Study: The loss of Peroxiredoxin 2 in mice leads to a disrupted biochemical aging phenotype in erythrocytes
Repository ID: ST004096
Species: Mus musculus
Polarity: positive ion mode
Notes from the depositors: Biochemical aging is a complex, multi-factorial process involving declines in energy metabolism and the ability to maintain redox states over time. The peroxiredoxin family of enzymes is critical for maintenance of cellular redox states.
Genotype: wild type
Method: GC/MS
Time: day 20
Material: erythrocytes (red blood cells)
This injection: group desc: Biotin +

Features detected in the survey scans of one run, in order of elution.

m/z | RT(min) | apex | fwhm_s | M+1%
72.2 | 14.01 | 1.1e5 | 2 | -
146.5 | 14.01 | 1.2e5 | 3 | -
253.1 | 14.02 | 6.1e4 | 1 | -
265.0 | 14.02 | 9.1e4 | 2 | -
118.9 | 14.03 | 8.1e4 | 3 | -
117.1 | 14.03 | 6.5e4 | 2 | -
72.0 | 14.04 | 7.5e4 | 3 | -
192.2 | 14.04 | 6.6e4 | 4 | -
135.0 | 14.05 | 7.5e4 | 1 | -
197.1 | 14.05 | 6.9e4 | 2 | -
117.3 | 14.06 | 6.8e4 | 3 | -
55.1 | 14.06 | 1.1e5 | 2 | -
211.0 | 14.06 | 6.1e4 | 1 | -
149.2 | 14.07 | 9.2e4 | 2 | -
340.6 | 14.08 | 9.8e4 | 2 | -
131.1 | 14.08 | 9.6e4 | 1 | -
325.1 | 14.10 | 8.4e4 | 2 | -
343.2 | 14.10 | 7.9e4 | 2 | -
239.2 | 14.10 | 6.9e4 | 1 | -
326.0 | 14.10 | 6.1e4 | 2 | -
204.7 | 14.11 | 7.2e4 | 2 | -
415.0 | 14.11 | 6.9e4 | 1 | -
135.2 | 14.11 | 8.6e4 | 2 | -
252.6 | 14.11 | 7.6e4 | 1 | -
95.3 | 14.12 | 7.4e4 | 3 | -
192.1 | 14.13 | 9.1e4 | 2 | -
249.1 | 14.13 | 6.0e4 | 1 | -
326.5 | 14.13 | 7.7e4 | 2 | -
71.0 | 14.13 | 7.1e4 | 2 | -
193.0 | 14.14 | 1.5e5 | 7 | -
267.0 | 14.14 | 1.2e5 | 3 | -
205.3 | 14.14 | 1.0e5 | 4 | -
429.1 | 14.15 | 8.4e4 | 3 | -
221.3 | 14.16 | 6.8e4 | 2 | -
135.0 | 14.16 | 6.2e4 | 2 | -
76.9 | 14.17 | 9.7e4 | 2 | -
119.1 | 14.17 | 8.3e4 | 1 | -
105.1 | 14.18 | 6.3e4 | 2 | -
135.2 | 14.18 | 6.3e4 | 3 | -
314.1 | 14.18 | 6.3e4 | 1 | -
